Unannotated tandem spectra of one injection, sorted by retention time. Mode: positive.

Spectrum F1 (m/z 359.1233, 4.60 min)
        m/z  norm. int.
-----------------------
    106.066         187
    115.020         118
    160.043        1000
    174.058          98
    175.085          85
    177.093         160
    195.100         108
    324.136         257
    333.086         133
    357.190          93

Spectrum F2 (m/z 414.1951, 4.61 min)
        m/z  norm. int.
-----------------------
     86.093         119
    110.072         100
    120.082          97
    162.021          91
    177.092         503
    178.096         156
    180.037         137
    195.104        1000
    251.170         135
    412.257          84

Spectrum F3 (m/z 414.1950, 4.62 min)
        m/z  norm. int.
-----------------------
     86.095          92
    162.023         128
    177.092         471
    178.094          92
    180.033         134
    195.101        1000
    196.108         128
    377.199          73
    377.234          66
    412.274          66

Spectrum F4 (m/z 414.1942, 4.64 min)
        m/z  norm. int.
-----------------------
     95.087         104
    109.102         109
    162.022         327
    177.092         411
    180.032         175
    195.103        1000
    196.105         147
    218.159          96
    237.184         116
    251.167         110

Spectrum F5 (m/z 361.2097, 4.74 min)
        m/z  norm. int.
-----------------------
    114.037         520
    116.069         485
    125.095         344
    160.041        1000
    230.121         317
    277.223         383
    279.229         379
    324.141         691
    343.195         652
    359.265         507

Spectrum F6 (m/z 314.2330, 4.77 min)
        m/z  norm. int.
-----------------------
    116.073         282
    129.101         206
    145.100         309
    184.115         226
    211.111         352
    269.190         329
    270.197         189
    277.219         216
    295.219         233
    314.235        1000

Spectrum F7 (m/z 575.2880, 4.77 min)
        m/z  norm. int.
-----------------------
     86.096          88
    116.072         106
    120.083         256
    122.029          82
    213.123        1000
    214.124         139
    217.157          88
    235.170         118
    360.192         271
    573.271         192

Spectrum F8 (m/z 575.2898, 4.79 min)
        m/z  norm. int.
-----------------------
    120.081         219
    160.044          94
    213.122        1000
    214.128          77
    217.159         114
    235.170         291
    360.191         254
    572.268         133
    573.260          99
    573.311         117

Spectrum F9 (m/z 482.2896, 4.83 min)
        m/z  norm. int.
-----------------------
     86.097         136
    126.022         231
    149.134         168
    184.073         137
    187.148         121
    215.179         174
    462.265         129
    464.282        1000
    480.210         171
    480.275         331

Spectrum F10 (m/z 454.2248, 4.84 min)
        m/z  norm. int.
-----------------------
    160.043          96
    344.224         191
    351.183         174
    369.204         140
    388.213         130
    390.229         521
    391.231         210
    452.260          96
    452.302          97
    454.227        1000

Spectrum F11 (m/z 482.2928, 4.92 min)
        m/z  norm. int.
-----------------------
    126.020         344
    130.051         170
    160.042         204
    201.165         320
    462.255         182
    464.286        1000
    465.282         289
    480.213         178
    480.258         294
    482.287         313

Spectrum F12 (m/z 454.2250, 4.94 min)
        m/z  norm. int.
-----------------------
    146.027         213
    333.082         177
    344.230         194
    351.187         207
    362.239         166
    372.218         180
    390.227         688
    391.231         203
    433.153         189
    454.225        1000

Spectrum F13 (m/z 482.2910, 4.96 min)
        m/z  norm. int.
-----------------------
     86.095         118
    120.084         118
    126.021         117
    462.271         113
    464.284        1000
    465.285         164
    479.233         105
    479.262         211
    480.211         108
    480.282         128

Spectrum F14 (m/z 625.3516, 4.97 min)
        m/z  norm. int.
-----------------------
    120.074         153
    171.080         146
    201.070         137
    209.087         237
    307.138         144
    330.173         146
    569.372         175
    622.029         437
    623.337         549
    625.358        1000

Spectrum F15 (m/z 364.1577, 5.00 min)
        m/z  norm. int.
-----------------------
    130.049         204
    162.022        1000
    177.038         203
    201.128         152
    203.053         115
    233.098         515
    259.117         109
    308.094         291
    322.149         112
    364.159         123

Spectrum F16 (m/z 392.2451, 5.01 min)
        m/z  norm. int.
-----------------------
     86.097         422
    229.123         381
    252.995         242
    296.226         275
    354.174         242
    358.202         394
    375.207         324
    376.225         307
    390.209         275
    392.247        1000

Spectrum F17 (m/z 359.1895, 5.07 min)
        m/z  norm. int.
-----------------------
     85.026         561
     97.103         484
    121.065         516
    160.039         774
    173.134         536
    278.220         497
    343.199         748
    357.238         561
    357.284         484
    359.188        1000

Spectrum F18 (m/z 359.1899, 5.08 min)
        m/z  norm. int.
-----------------------
     81.068         561
     83.085         738
     85.026        1000
    105.034         589
    160.042         813
    173.132         766
    219.137         907
    343.186         748
    357.194         617
    359.188         813

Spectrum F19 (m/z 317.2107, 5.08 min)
        m/z  norm. int.
-----------------------
     85.030         907
     86.096         629
    149.091         784
    251.177         433
    255.116         505
    258.153         712
    299.140         629
    315.131         474
    315.193        1000
    317.211         629

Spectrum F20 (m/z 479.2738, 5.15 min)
        m/z  norm. int.
-----------------------
    119.088         328
    330.206         269
    333.078         777
    418.253         539
    422.126         511
    462.253         492
    464.286         730
    465.284         263
    477.286         334
    479.278        1000

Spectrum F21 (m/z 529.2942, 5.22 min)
        m/z  norm. int.
-----------------------
     85.027         125
     86.097          79
    110.070          76
    130.049          99
    307.189         126
    411.286         137
    429.300         132
    526.254          93
    526.354         148
    529.293        1000

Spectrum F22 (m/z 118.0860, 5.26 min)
        m/z  norm. int.
-----------------------
     76.934          85
    118.085        1000

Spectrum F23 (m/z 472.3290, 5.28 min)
        m/z  norm. int.
-----------------------
    119.085         151
    121.100         210
    130.050         167
    159.118         153
    189.128         167
    275.200         153
    455.315         169
    470.250         258
    470.323         153
    472.329        1000

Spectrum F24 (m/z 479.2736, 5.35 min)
        m/z  norm. int.
-----------------------
    123.057         299
    126.023         620
    277.221         262
    330.205         336
    418.254         354
    462.254         491
    464.283         967
    477.249         768
    477.292         376
    479.271        1000

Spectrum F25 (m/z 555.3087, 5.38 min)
        m/z  norm. int.
-----------------------
     85.028          55
    130.049          64
    133.103          44
    144.105          45
    189.162          35
    331.190          37
    333.204          44
    426.267          35
    553.296         437
    555.309        1000

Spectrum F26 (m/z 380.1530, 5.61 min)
        m/z  norm. int.
-----------------------
    130.050         221
    162.022         493
    165.038         171
    191.054         212
    193.107         180
    221.100         472
    249.096        1000
    275.108         129
    325.090         131
    380.150         193

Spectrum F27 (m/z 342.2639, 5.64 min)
        m/z  norm. int.
-----------------------
     85.027         314
    155.142         110
    163.150          52
    222.187          68
    223.171          81
    239.146         126
    283.192         131
    326.181         102
    340.313          44
    342.266        1000

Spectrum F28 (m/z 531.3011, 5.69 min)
        m/z  norm. int.
-----------------------
    159.116         231
    197.083         359
    397.313         635
    398.313         239
    413.306         461
    415.319        1000
    416.327         237
    528.370         312
    529.313         189
    531.307         847

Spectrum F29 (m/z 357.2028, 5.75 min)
        m/z  norm. int.
-----------------------
     85.030         216
    105.035         115
    147.118         109
    153.046         115
    156.078         106
    160.038         149
    253.166         122
    343.272         112
    355.269         261
    357.200        1000

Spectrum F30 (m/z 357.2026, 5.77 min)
        m/z  norm. int.
-----------------------
     97.102         147
     99.042         164
    116.075         143
    147.078         154
    239.100         181
    253.156         191
    266.184         150
    349.209         154
    355.268         280
    357.204        1000

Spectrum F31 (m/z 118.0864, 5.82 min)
        m/z  norm. int.
-----------------------
     76.919          73
    118.086        1000

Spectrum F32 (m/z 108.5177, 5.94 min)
        m/z  norm. int.
-----------------------
     86.008         198
     87.004        1000
     95.987         207
     96.008         215
    105.014         231

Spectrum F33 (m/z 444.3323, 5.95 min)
        m/z  norm. int.
-----------------------
     85.030         118
     91.056          56
    165.093          74
    217.149          66
    259.214          58
    337.234          82
    339.254          94
    426.262          92
    442.228          67
    444.331        1000

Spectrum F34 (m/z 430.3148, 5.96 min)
        m/z  norm. int.
-----------------------
     85.027         122
    133.100         117
    211.142         102
    223.206         172
    269.213         114
    287.224         194
    325.252         101
    413.305         282
    428.319          98
    430.318        1000

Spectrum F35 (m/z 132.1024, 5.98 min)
        m/z  norm. int.
-----------------------
     86.095        1000
     88.040          62
     90.058          83
    113.967          97
    115.966          76
    121.968         110
    132.100         662

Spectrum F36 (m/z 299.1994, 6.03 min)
        m/z  norm. int.
-----------------------
    109.102         807
    110.070         684
    145.104         702
    155.087        1000
    165.165         895
    199.149         859
    265.125         667
    268.152         772
    297.241         772
    297.683         684

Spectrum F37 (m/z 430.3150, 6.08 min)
        m/z  norm. int.
-----------------------
     86.097          91
    119.086          68
    177.126          64
    223.215          78
    297.208          67
    303.227          77
    411.290          67
    413.306          79
    428.305          71
    430.316        1000

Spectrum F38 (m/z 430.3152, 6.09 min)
        m/z  norm. int.
-----------------------
     81.071          97
     86.095          64
    122.026          67
    130.050          91
    147.111          70
    223.206          96
    395.298          64
    413.289          69
    428.300          79
    430.317        1000

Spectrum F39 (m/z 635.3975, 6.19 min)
        m/z  norm. int.
-----------------------
    120.079         135
    330.177         238
    460.302         248
    462.314         127
    536.227         127
    563.378         405
    632.383         167
    632.408         140
    633.325         168
    635.403        1000

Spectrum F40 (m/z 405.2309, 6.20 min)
        m/z  norm. int.
-----------------------
     81.073         143
     83.087         134
    107.086         127
    121.103         146
    135.118         122
    277.217         380
    278.217         142
    295.225         151
    359.188        1000
    360.189         180

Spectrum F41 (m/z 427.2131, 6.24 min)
        m/z  norm. int.
-----------------------
     85.030         214
     86.096         240
    223.130         225
    279.229         565
    329.243         691
    330.241         221
    345.237         248
    347.258        1000
    411.314         294
    427.210         710

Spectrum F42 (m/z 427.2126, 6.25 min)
        m/z  norm. int.
-----------------------
     85.063         282
     86.096         322
    203.178         267
    210.086         292
    279.227         391
    329.243         416
    345.238         352
    347.255        1000
    425.246         272
    427.211         985

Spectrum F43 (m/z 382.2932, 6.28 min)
        m/z  norm. int.
-----------------------
     85.031         195
     87.057         156
    108.049         115
    130.050         300
    203.185         115
    299.141         122
    340.191         130
    351.185         109
    380.280         201
    382.295        1000

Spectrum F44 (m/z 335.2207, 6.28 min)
        m/z  norm. int.
-----------------------
     86.096         193
    233.157         174
    249.173         170
    259.131         174
    289.912         170
    313.110         188
    317.215         197
    318.836         165
    326.138         193
    335.216        1000

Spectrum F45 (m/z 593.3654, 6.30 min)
        m/z  norm. int.
-----------------------
     86.096         149
    337.254         139
    399.328         378
    417.339        1000
    418.341         215
    462.267         573
    480.280         238
    575.363         327
    590.354         169
    591.334         192

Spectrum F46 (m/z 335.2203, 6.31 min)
        m/z  norm. int.
-----------------------
     93.068         255
    110.107         213
    132.089         245
    153.063         227
    163.112         218
    167.108         190
    189.147         190
    208.993         190
    333.202         458
    335.216        1000

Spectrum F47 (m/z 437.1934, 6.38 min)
        m/z  norm. int.
-----------------------
     86.096          57
    125.035          35
    161.100          73
    169.099          40
    221.149          34
    251.243          34
    355.688          69
    417.303          63
    435.304          40
    437.192        1000

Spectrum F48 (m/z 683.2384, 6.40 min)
        m/z  norm. int.
-----------------------
    147.112          42
    271.142          47
    287.140          54
    299.138        1000
    300.142         250
    397.109         274
    585.272         206
    586.273          55
    587.274          38
    679.423          33

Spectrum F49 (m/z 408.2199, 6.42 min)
        m/z  norm. int.
-----------------------
    121.102         819
    131.090         681
    191.180         639
    278.219         905
    303.174         585
    313.074         744
    360.204         617
    361.199        1000
    406.216         925
    408.223         968

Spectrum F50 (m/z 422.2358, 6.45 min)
        m/z  norm. int.
-----------------------
    107.085          97
    117.068         128
    122.028          82
    131.092          80
    191.176         111
    205.125          73
    317.197         123
    404.230          80
    420.220         130
    422.233        1000

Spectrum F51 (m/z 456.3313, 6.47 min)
        m/z  norm. int.
-----------------------
     85.028         214
    144.104         184
    155.084          79
    161.134         117
    249.187          74
    277.217          78
    278.213          66
    315.251          92
    454.220          96
    456.333        1000

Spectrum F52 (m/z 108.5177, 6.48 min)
        m/z  norm. int.
-----------------------
     77.999         333
     87.001         619
     96.007        1000
     97.872         190

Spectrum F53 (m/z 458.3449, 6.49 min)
        m/z  norm. int.
-----------------------
     85.029         180
     95.086          70
    121.104          53
    135.115          55
    277.214          62
    279.234          73
    295.229          68
    315.248          65
    456.332         745
    458.347        1000

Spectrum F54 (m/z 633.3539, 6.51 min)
        m/z  norm. int.
-----------------------
    126.022         153
    130.053          80
    157.099          91
    161.130          94
    175.144         101
    330.175          80
    630.298          87
    630.373         110
    631.375         117
    633.355        1000

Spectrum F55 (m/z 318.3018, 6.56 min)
        m/z  norm. int.
-----------------------
    163.110          64
    252.271          78
    253.105          77
    270.206          60
    276.112         104
    282.284         211
    289.122          73
    300.293         282
    301.300         118
    318.304        1000

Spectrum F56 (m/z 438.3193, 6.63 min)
        m/z  norm. int.
-----------------------
    119.082          77
    135.117          60
    144.103          52
    147.123          56
    149.131          54
    151.114          67
    183.028          56
    352.728          54
    436.310          64
    438.323        1000

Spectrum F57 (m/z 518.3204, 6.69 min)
        m/z  norm. int.
-----------------------
    124.998          63
    146.981          61
    184.075        1000
    185.075          93
    264.270         214
    282.283          82
    501.295         110
    515.292          68
    516.306          90
    518.322         623

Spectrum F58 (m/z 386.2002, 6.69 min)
        m/z  norm. int.
-----------------------
    130.050        1000
    131.053          99
    145.102          61
    223.166          64
    254.049          50
    263.150          54
    357.703          76
    367.114          50
    384.290         130
    384.330         155

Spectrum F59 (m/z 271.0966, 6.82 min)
        m/z  norm. int.
-----------------------
    131.055         147
    131.084         101
    141.066          95
    167.033         495
    183.154         113
    213.056         113
    226.081          98
    227.069         110
    269.219         211
    271.095        1000

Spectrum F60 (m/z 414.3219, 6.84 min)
        m/z  norm. int.
-----------------------
    119.085         532
    123.114         128
    135.083         117
    147.067         115
    164.039         140
    189.127         125
    377.270         136
    395.298         138
    412.305         498
    414.321        1000

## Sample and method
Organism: Mus musculus
Instrument: maXis
Preparation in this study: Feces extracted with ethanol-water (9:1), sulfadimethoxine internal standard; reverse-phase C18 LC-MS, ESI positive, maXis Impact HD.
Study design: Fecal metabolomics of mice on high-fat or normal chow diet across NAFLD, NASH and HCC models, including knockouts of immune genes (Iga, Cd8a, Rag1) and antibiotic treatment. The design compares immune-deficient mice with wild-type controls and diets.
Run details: extract: ethanol-water (9:1); material: feces; health: NASH, obesity, HCC, ABX; method: reverse phase C18, ESI positive, maXis Impact HD; time: 11 months; treatment: high-fat diet; strain: C57Bl/6; antibiotics: ampicillin, vancomycin, neomycin, metronidazole
Dataset: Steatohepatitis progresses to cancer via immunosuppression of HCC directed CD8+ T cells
